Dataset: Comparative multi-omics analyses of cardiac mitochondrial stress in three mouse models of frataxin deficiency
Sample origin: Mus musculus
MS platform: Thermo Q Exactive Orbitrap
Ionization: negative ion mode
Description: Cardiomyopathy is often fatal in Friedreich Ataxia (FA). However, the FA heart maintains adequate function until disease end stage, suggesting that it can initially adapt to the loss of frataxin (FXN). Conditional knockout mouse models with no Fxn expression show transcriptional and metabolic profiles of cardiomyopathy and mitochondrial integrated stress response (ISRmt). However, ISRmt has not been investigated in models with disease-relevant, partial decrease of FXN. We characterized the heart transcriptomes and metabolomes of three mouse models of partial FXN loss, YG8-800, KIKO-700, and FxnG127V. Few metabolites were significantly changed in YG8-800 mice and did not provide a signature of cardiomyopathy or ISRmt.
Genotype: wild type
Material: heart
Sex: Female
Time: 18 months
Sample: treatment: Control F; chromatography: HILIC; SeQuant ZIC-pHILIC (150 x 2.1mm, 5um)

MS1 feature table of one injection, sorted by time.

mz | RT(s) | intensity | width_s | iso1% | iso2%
201.088 | 534 | 4.6e4 | 12 | - | -
362.131 | 534 | 4.2e4 | 20 | - | -
159.102 | 534 | 3.4e4 | 118 | - | -
263.097 | 534 | 2.7e4 | 5 | - | -
177.034 | 534 | 2.1e4 | 28 | - | -
176.057 | 534 | 1.9e4 | 15 | - | -
149.010 | 534 | 1.7e4 | 13 | - | -
209.030 | 535 | 1.0e5 | 26 | - | -
208.119 | 535 | 6.0e4 | 10 | - | -
125.900 | 535 | 3.8e4 | 46 | - | -
166.054 | 535 | 2.8e4 | 74 | - | -
376.129 | 535 | 2.6e4 | 16 | - | -
139.999 | 535 | 2.6e4 | 96 | - | -
172.025 | 535 | 2.2e4 | 31 | - | -
132.038 | 535 | 2.2e4 | 34 | - | -
171.041 | 535 | 2.2e4 | 77 | - | -
130.060 | 535 | 1.9e4 | 22 | - | -
302.122 | 537 | 1.0e5 | 21 | - | -
343.187 | 537 | 7.7e4 | 7 | - | -
308.116 | 537 | 5.8e4 | 9 | - | -
259.013 | 537 | 5.5e4 | 20 | - | -
249.109 | 537 | 5.0e4 | 15 | - | -
130.014 | 537 | 4.9e4 | 71 | - | -
196.025 | 537 | 3.4e4 | 23 | - | -
198.090 | 537 | 3.4e4 | 7 | - | -
155.082 | 537 | 3.4e4 | 15 | - | -
143.021 | 537 | 2.5e4 | 99 | - | -
144.992 | 537 | 2.5e4 | 87 | - | -
281.108 | 537 | 2.4e4 | 6 | - | -
114.002 | 537 | 2.3e4 | 37 | - | -
82.030 | 537 | 2.0e4 | 13 | - | -
341.171 | 538 | 9.0e4 | 10 | - | -
182.013 | 538 | 5.3e4 | 13 | - | -
217.030 | 538 | 4.7e4 | 17 | - | -
157.025 | 538 | 2.3e4 | 97 | - | -
206.030 | 538 | 2.3e4 | 13 | - | -
144.002 | 538 | 1.8e4 | 12 | - | -
205.025 | 538 | 1.8e4 | 29 | - | -
112.988 | 539 | 1.2e5 | 32 | - | -
123.902 | 539 | 9.1e4 | 214 | - | -
237.124 | 539 | 5.4e4 | 29 | - | -
171.077 | 539 | 4.9e4 | 12 | - | -
130.042 | 539 | 4.8e4 | 12 | - | -
239.140 | 539 | 4.2e4 | 33 | - | -
143.046 | 539 | 3.3e4 | 39 | - | -
423.175 | 539 | 3.2e4 | 7 | - | -
460.111 | 539 | 2.6e4 | 18 | - | -
110.001 | 539 | 2.6e4 | 94 | - | -
177.048 | 539 | 2.5e4 | 46 | - | -
248.034 | 539 | 2.4e4 | 10 | - | -
144.045 | 539 | 2.1e4 | 54 | - | -
119.039 | 539 | 2.0e4 | 33 | - | -
215.033 | 540 | 1.5e5 | 16 | - | -
249.126 | 540 | 1.3e5 | 11 | - | -
207.044 | 540 | 9.5e4 | 15 | - | -
202.029 | 540 | 3.8e4 | 10 | - | -
248.130 | 540 | 3.6e4 | 8 | - | -
203.067 | 540 | 3.1e4 | 13 | - | -
165.055 | 540 | 2.2e4 | 35 | - | -
218.031 | 540 | 2.0e4 | 22 | - | -
219.014 | 540 | 1.9e4 | 15 | - | -
140.986 | 541 | 1.4e5 | 15 | - | -
89.047 | 541 | 7.0e4 | 11 | - | -
327.129 | 541 | 4.3e4 | 13 | - | -
201.113 | 541 | 3.9e4 | 23 | - | -
255.019 | 541 | 3.8e4 | 45 | - | -
242.052 | 541 | 2.9e4 | 17 | - | -
174.012 | 541 | 2.9e4 | 29 | - | -
199.097 | 541 | 2.1e4 | 26 | - | -
112.012 | 541 | 2.1e4 | 28 | - | -
80.975 | 541 | 2.1e4 | 87 | - | -
119.030 | 541 | 2.0e4 | 79 | - | -
210.098 | 543 | 1.0e5 | 13 | - | -
338.056 | 543 | 7.4e4 | 11 | - | -
294.083 | 543 | 5.3e4 | 15 | - | -
272.054 | 543 | 4.3e4 | 13 | - | -
301.140 | 543 | 3.8e4 | 11 | - | -
330.059 | 543 | 3.1e4 | 8 | - | -
234.034 | 543 | 3.0e4 | 19 | - | -
89.007 | 543 | 2.8e4 | 93 | - | -
170.997 | 543 | 2.5e4 | 12 | - | -
83.014 | 543 | 2.4e4 | 38 | - | -
149.035 | 543 | 2.1e4 | 28 | - | -
152.072 | 543 | 1.9e4 | 10 | - | -
160.040 | 543 | 1.9e4 | 5 | - | -
140.072 | 543 | 1.9e4 | 42 | - | -
191.035 | 543 | 1.8e4 | 43 | - | -
262.070 | 544 | 1.2e5 | 13 | - | -
374.992 | 544 | 1.1e5 | 28 | - | -
420.059 | 544 | 4.1e4 | 11 | - | -
300.009 | 544 | 2.8e4 | 30 | - | -
234.020 | 544 | 2.6e4 | 11 | - | -
132.868 | 544 | 2.6e4 | 13 | - | -
115.022 | 544 | 1.9e4 | 41 | - | -
238.025 | 544 | 1.8e4 | 6 | - | -
187.015 | 544 | 1.7e4 | 28 | - | -
359.015 | 545 | 1.1e5 | 22 | 19 | -
180.094 | 545 | 1.1e5 | 17 | - | -
270.102 | 545 | 9.8e4 | 95 | - | -
187.010 | 545 | 9.1e4 | 87 | - | -
138.023 | 545 | 6.1e4 | 13 | - | -
163.061 | 545 | 5.1e4 | 38 | - | -
256.996 | 545 | 3.9e4 | 20 | - | -
322.078 | 545 | 3.9e4 | 10 | - | -
150.000 | 545 | 3.9e4 | 12 | - | -
237.098 | 545 | 3.0e4 | 32 | - | -
299.055 | 545 | 2.7e4 | 8 | - | -
344.072 | 545 | 2.6e4 | 7 | - | -
132.066 | 545 | 2.4e4 | 15 | - | -
116.928 | 546 | 1.4e5 | 47 | - | -
283.028 | 546 | 1.4e5 | 44 | 17 | -
124.999 | 546 | 6.7e4 | 32 | - | -
456.995 | 546 | 6.4e4 | 23 | - | -
83.025 | 546 | 5.9e4 | 92 | - | -
132.982 | 546 | 5.6e4 | 20 | - | -
172.958 | 546 | 5.5e4 | 13 | - | -
441.018 | 546 | 5.0e4 | 28 | - | -
463.012 | 546 | 3.5e4 | 15 | - | -
88.012 | 546 | 2.9e4 | 53 | - | -
121.070 | 546 | 2.1e4 | 12 | - | -
200.056 | 546 | 2.1e4 | 11 | - | -
338.998 | 546 | 1.9e4 | 15 | - | -
146.908 | 546 | 1.7e4 | 7 | - | -
98.967 | 548 | 9.6e4 | 26 | - | -
181.085 | 548 | 8.6e4 | 17 | - | -
146.063 | 548 | 5.7e4 | 26 | - | -
365.031 | 548 | 5.3e4 | 34 | - | -
130.042 | 548 | 5.2e4 | 6 | - | -
149.024 | 548 | 5.2e4 | 143 | - | -
180.151 | 548 | 5.1e4 | 16 | - | -
100.961 | 548 | 4.2e4 | 58 | - | -
94.981 | 548 | 3.1e4 | 34 | - | -
284.990 | 548 | 2.5e4 | 37 | - | -
218.999 | 548 | 2.2e4 | 73 | - | -
141.011 | 548 | 1.8e4 | 76 | - | -
213.067 | 548 | 1.8e4 | 20 | - | -
381.009 | 549 | 9.2e4 | 37 | - | -
223.020 | 549 | 8.5e4 | 45 | - | -
220.996 | 549 | 6.9e4 | 72 | - | -
125.991 | 549 | 5.7e4 | 12 | - | -
159.077 | 549 | 5.0e4 | 15 | - | -
208.934 | 549 | 3.6e4 | 20 | - | -
278.088 | 549 | 3.4e4 | 12 | - | -
538.998 | 549 | 3.2e4 | 26 | - | -
79.957 | 549 | 2.6e4 | 12 | - | -
138.039 | 549 | 2.4e4 | 19 | - | -
102.016 | 549 | 2.2e4 | 6 | - | -
118.030 | 549 | 2.0e4 | 22 | - | -
192.990 | 549 | 1.7e4 | 9 | - | -
209.969 | 550 | 7.0e4 | 17 | - | -
118.969 | 550 | 4.7e4 | 42 | - | -
172.830 | 550 | 4.6e4 | 17 | - | -
94.925 | 550 | 2.9e4 | 15 | - | -
106.981 | 550 | 2.5e4 | 11 | - | -
285.026 | 550 | 2.3e4 | 13 | - | -
174.829 | 550 | 2.2e4 | 11 | - | -
199.134 | 550 | 2.0e4 | 66 | - | -
193.035 | 550 | 1.6e4 | 9 | - | -
170.833 | 551 | 8.5e4 | 17 | - | -
294.047 | 551 | 3.5e4 | 15 | - | -
175.072 | 551 | 2.4e4 | 15 | - | -
523.020 | 551 | 2.2e4 | 30 | - | -
169.025 | 551 | 1.9e4 | 9 | - | -
116.972 | 552 | 1.4e5 | 45 | - | -
157.062 | 552 | 1.1e5 | 11 | - | -
176.981 | 552 | 6.8e4 | 39 | - | -
92.928 | 552 | 4.4e4 | 18 | - | -
274.962 | 552 | 4.2e4 | 39 | - | -
185.057 | 552 | 1.9e4 | 48 | - | -
110.044 | 552 | 1.5e4 | 12 | - | -
168.078 | 554 | 1.2e5 | 12 | - | -
167.035 | 554 | 8.2e4 | 24 | - | -
168.836 | 554 | 6.6e4 | 17 | - | -
317.018 | 554 | 5.6e4 | 16 | - | -
182.950 | 554 | 4.2e4 | 15 | - | -
178.978 | 554 | 3.5e4 | 36 | - | -
201.088 | 554 | 2.7e4 | 10 | - | -
228.099 | 554 | 2.0e4 | 5 | - | -
149.986 | 555 | 4.2e4 | 62 | - | -
206.994 | 555 | 3.4e4 | 16 | - | -
219.992 | 555 | 2.8e4 | 22 | - | -
163.051 | 555 | 2.4e4 | 119 | - | -
475.157 | 555 | 2.1e4 | 7 | - | -
135.056 | 555 | 1.7e4 | 7 | - | -
192.958 | 556 | 1.4e5 | 45 | - | -
145.062 | 556 | 4.9e4 | 20 | - | -
193.013 | 556 | 4.2e4 | 19 | - | -
148.015 | 556 | 3.0e4 | 109 | - | -
97.004 | 556 | 2.8e4 | 23 | - | -
216.992 | 556 | 2.4e4 | 29 | - | -
137.010 | 556 | 2.1e4 | 55 | - | -
137.967 | 556 | 2.1e4 | 17 | - | -
318.932 | 556 | 1.9e4 | 7 | - | -
136.015 | 556 | 1.7e4 | 36 | - | -
243.062 | 556 | 1.6e4 | 26 | - | -
108.997 | 557 | 5.1e4 | 16 | - | -
121.944 | 557 | 3.6e4 | 34 | - | -
216.087 | 557 | 3.3e4 | 95 | - | -
158.034 | 557 | 2.4e4 | 12 | - | -
103.015 | 557 | 2.3e4 | 16 | - | -
163.999 | 557 | 1.8e4 | 43 | - | -
125.001 | 557 | 1.6e4 | 23 | - | -
173.093 | 559 | 1.4e5 | 15 | - | -
132.030 | 559 | 1.3e5 | 16 | - | -
119.947 | 559 | 9.9e4 | 33 | - | -
114.031 | 559 | 7.4e4 | 21 | - | -
282.981 | 559 | 2.8e4 | 11 | - | -
140.010 | 559 | 1.8e4 | 11 | - | -
89.030 | 559 | 1.7e4 | 6 | - | -
239.040 | 560 | 9.5e4 | 19 | - | -
228.009 | 560 | 2.0e4 | 22 | - | -
177.092 | 560 | 1.5e4 | 10 | - | -
149.045 | 561 | 1.2e5 | 15 | - | -
190.072 | 561 | 1.2e5 | 13 | - | -
171.066 | 561 | 1.0e5 | 21 | - | -
194.955 | 561 | 5.2e4 | 45 | - | -
417.571 | 561 | 4.3e4 | 38 | - | -
220.032 | 561 | 4.2e4 | 19 | - | -
321.043 | 561 | 2.9e4 | 18 | - | -
135.031 | 562 | 8.9e4 | 48 | - | -
214.996 | 562 | 5.3e4 | 18 | - | -
397.029 | 562 | 3.1e4 | 18 | - | -
292.031 | 562 | 2.9e4 | 25 | - | -
119.025 | 562 | 2.4e4 | 66 | - | -
211.036 | 562 | 1.9e4 | 16 | - | -
171.077 | 562 | 1.5e4 | 16 | - | -
315.026 | 564 | 2.9e4 | 19 | - | -
263.035 | 564 | 2.6e4 | 30 | - | -
316.116 | 564 | 2.1e4 | 11 | - | -
220.082 | 564 | 2.0e4 | 19 | - | -
479.032 | 564 | 1.6e4 | 9 | - | -
420.144 | 565 | 3.8e4 | 15 | - | -
144.981 | 565 | 1.9e4 | 10 | - | -
89.016 | 565 | 1.7e4 | 13 | - | -
172.025 | 565 | 1.6e4 | 19 | - | -
130.042 | 566 | 4.1e4 | 9 | - | -
159.041 | 566 | 3.7e4 | 19 | - | -
204.000 | 566 | 1.7e4 | 22 | - | -
113.049 | 566 | 1.6e4 | 21 | - | -
318.096 | 567 | 4.4e4 | 23 | - | -
282.119 | 567 | 3.3e4 | 20 | - | -
89.047 | 567 | 3.2e4 | 6 | - | -
241.093 | 567 | 2.9e4 | 18 | - | -
173.057 | 567 | 2.5e4 | 11 | - | -
109.008 | 567 | 2.4e4 | 18 | - | -
242.014 | 567 | 2.2e4 | 18 | - | -
383.114 | 569 | 4.5e4 | 14 | - | -
169.025 | 569 | 2.1e4 | 25 | - | -
153.056 | 569 | 1.9e4 | 33 | - | -
148.023 | 569 | 1.8e4 | 23 | - | -
143.991 | 570 | 6.1e4 | 32 | - | -
219.977 | 570 | 4.4e4 | 29 | - | -
168.033 | 570 | 2.6e4 | 10 | - | -
342.140 | 570 | 2.3e4 | 10 | - | -
185.154 | 570 | 1.8e4 | 32 | - | -
195.066 | 570 | 1.6e4 | 14 | - | -
175.072 | 571 | 3.1e4 | 11 | - | -
305.023 | 571 | 2.7e4 | 42 | - | -
234.098 | 571 | 2.7e4 | 123 | - | -
356.964 | 571 | 2.1e4 | 33 | - | -
128.018 | 571 | 1.8e4 | 28 | - | -
143.054 | 571 | 1.6e4 | 9 | - | -
345.115 | 573 | 3.7e4 | 17 | - | -
128.010 | 573 | 2.9e4 | 113 | - | -
149.010 | 573 | 2.2e4 | 43 | - | -
160.025 | 573 | 2.1e4 | 25 | - | -
144.045 | 573 | 2.0e4 | 25 | - | -
130.042 | 574 | 5.1e4 | 20 | - | -
196.029 | 574 | 1.7e4 | 8 | - | -
192.103 | 574 | 1.5e4 | 14 | - | -
197.057 | 575 | 2.6e4 | 46 | - | -
244.985 | 575 | 1.7e4 | 30 | - | -
152.996 | 576 | 1.3e5 | 25 | - | -
164.039 | 576 | 1.2e5 | 14 | - | -
194.906 | 576 | 4.0e4 | 20 | - | -
125.900 | 576 | 2.3e4 | 20 | - | -
118.005 | 576 | 2.3e4 | 46 | - | -
284.030 | 576 | 1.7e4 | 6 | - | -
185.057 | 576 | 1.6e4 | 18 | - | -
175.025 | 576 | 1.6e4 | 14 | - | -
194.989 | 576 | 1.4e4 | 13 | - | -
136.892 | 578 | 5.3e4 | 23 | - | -
150.001 | 578 | 5.0e4 | 49 | - | -
149.988 | 578 | 4.4e4 | 85 | - | -
253.031 | 578 | 3.2e4 | 30 | - | -
235.953 | 578 | 2.8e4 | 15 | - | -
156.001 | 578 | 2.1e4 | 15 | - | -
175.051 | 578 | 1.9e4 | 28 | - | -
168.836 | 578 | 1.9e4 | 8 | - | -
134.895 | 579 | 1.6e5 | 23 | - | -
330.060 | 579 | 4.3e4 | 18 | - | -
277.047 | 579 | 3.3e4 | 10 | - | -
109.000 | 579 | 2.8e4 | 120 | - | -
280.022 | 579 | 2.4e4 | 10 | - | -
149.036 | 579 | 2.1e4 | 42 | - | -
168.041 | 579 | 1.7e4 | 11 | - | -
185.045 | 579 | 1.6e4 | 20 | - | -
135.895 | 579 | 1.6e4 | 11 | - | -
284.268 | 580 | 2.3e4 | 50 | - | -
253.003 | 580 | 1.9e4 | 6 | - | -
83.014 | 580 | 1.7e4 | 14 | - | -
391.571 | 581 | 8.6e4 | 13 | 27 | -
806.131 | 581 | 6.9e4 | 10 | 39 | -
275.054 | 581 | 5.5e4 | 14 | - | -
113.061 | 581 | 4.1e4 | 101 | - | -
144.981 | 581 | 2.0e4 | 14 | - | -
117.929 | 581 | 1.7e4 | 9 | - | -
357.079 | 583 | 5.9e4 | 15 | - | -
302.073 | 583 | 5.3e4 | 14 | - | -
199.097 | 583 | 2.0e4 | 28 | - | -
370.068 | 584 | 2.5e4 | 5 | - | -
177.034 | 584 | 2.2e4 | 38 | - | -
205.025 | 584 | 1.9e4 | 15 | - | -
94.981 | 584 | 1.8e4 | 18 | - | -
140.072 | 584 | 1.6e4 | 13 | - | -
146.082 | 585 | 1.8e4 | 13 | - | -
188.021 | 586 | 1.4e5 | 9 | - | -
215.040 | 586 | 1.1e5 | 7 | - | -
294.069 | 586 | 3.7e4 | 16 | - | -
190.018 | 586 | 2.9e4 | 9 | - | -
213.068 | 586 | 2.4e4 | 47 | - | -
114.029 | 586 | 2.4e4 | 7 | - | -
153.067 | 586 | 2.0e4 | 28 | - | -
187.097 | 588 | 1.5e5 | 15 | - | -
274.177 | 588 | 1.1e5 | 11 | - | -
367.105 | 588 | 9.3e4 | 9 | - | -
436.165 | 588 | 4.9e4 | 6 | - | -
234.062 | 588 | 3.9e4 | 27 | - | -
308.116 | 588 | 2.9e4 | 26 | - | -
366.109 | 588 | 2.8e4 | 5 | - | -
540.216 | 588 | 2.8e4 | 5 | - | -
203.104 | 588 | 2.5e4 | 11 | - | -
319.091 | 588 | 2.4e4 | 6 | - | -
114.002 | 588 | 1.9e4 | 46 | - | -
231.087 | 588 | 1.7e4 | 13 | - | -
83.014 | 588 | 1.5e4 | 6 | - | -
175.061 | 588 | 1.5e4 | 10 | - | -
192.051 | 589 | 1.3e5 | 11 | - | -
310.115 | 589 | 4.8e4 | 10 | - | -
211.084 | 589 | 4.6e4 | 10 | - | -
676.321 | 589 | 3.3e4 | 13 | - | -
194.046 | 589 | 2.3e4 | 44 | - | -
121.041 | 589 | 2.2e4 | 40 | - | -
149.045 | 590 | 1.7e5 | 12 | - | -
154.993 | 590 | 2.3e4 | 56 | - | -
302.101 | 591 | 1.3e5 | 13 | - | -
88.037 | 591 | 1.3e5 | 4 | - | -
211.039 | 591 | 1.1e5 | 12 | - | -
292.072 | 591 | 8.8e4 | 16 | - | -
430.147 | 591 | 7.5e4 | 20 | - | -
285.076 | 591 | 7.3e4 | 11 | - | -
87.045 | 591 | 2.4e4 | 46 | - | -
346.056 | 591 | 1.8e4 | 26 | - | -
100.012 | 591 | 1.8e4 | 19 | - | -
649.304 | 593 | 9.1e4 | 14 | - | -
545.253 | 593 | 4.0e4 | 24 | - | -
291.027 | 593 | 3.8e4 | 63 | - | -
181.062 | 593 | 2.8e4 | 100 | - | -
780.372 | 593 | 2.0e4 | 10 | - | -
145.041 | 593 | 2.0e4 | 44 | - | -
265.104 | 594 | 7.4e4 | 10 | - | -
124.999 | 594 | 7.3e4 | 39 | - | -
235.093 | 594 | 3.9e4 | 10 | - | -
162.041 | 594 | 3.8e4 | 29 | - | -
692.286 | 594 | 2.4e4 | 16 | - | -
114.030 | 594 | 2.4e4 | 13 | - | -
304.078 | 594 | 2.2e4 | 10 | - | -
130.023 | 595 | 1.7e5 | 6 | - | -
206.030 | 595 | 1.4e5 | 19 | - | -
130.056 | 595 | 1.3e5 | 11 | 11 | 30
189.088 | 595 | 1.3e5 | 12 | - | -
154.026 | 595 | 5.3e4 | 113 | - | -
148.033 | 595 | 4.8e4 | 28 | - | -
166.062 | 595 | 4.1e4 | 27 | - | -
343.122 | 595 | 3.9e4 | 19 | - | -
117.039 | 595 | 3.5e4 | 44 | - | -
91.004 | 595 | 3.1e4 | 65 | - | -
518.234 | 595 | 2.9e4 | 13 | - | -
162.077 | 595 | 2.7e4 | 108 | - | -
299.087 | 595 | 2.5e4 | 19 | - | -
243.062 | 595 | 2.3e4 | 23 | - | -
125.044 | 595 | 2.1e4 | 42 | - | -
185.154 | 595 | 1.9e4 | 17 | - | -
297.108 | 596 | 1.7e5 | 18 | - | -
137.986 | 596 | 1.5e5 | 31 | - | -
300.039 | 596 | 7.5e4 | 40 | - | -
190.072 | 596 | 7.4e4 | 10 | - | -
262.128 | 596 | 6.2e4 | 14 | - | -
299.105 | 596 | 6.1e4 | 12 | - | -
272.074 | 596 | 6.0e4 | 24 | - | -
917.480 | 596 | 4.3e4 | 12 | - | -
311.109 | 596 | 4.3e4 | 12 | - | -
159.030 | 596 | 3.8e4 | 126 | - | -
238.050 | 596 | 3.7e4 | 12 | - | -
111.028 | 596 | 2.9e4 | 78 | - | -
586.095 | 596 | 2.8e4 | 6 | - | -
288.051 | 597 | 1.7e5 | 23 | - | -
690.316 | 597 | 7.0e4 | 19 | - | -
254.034 | 597 | 3.8e4 | 14 | - | -
220.094 | 597 | 3.5e4 | 7 | - | -
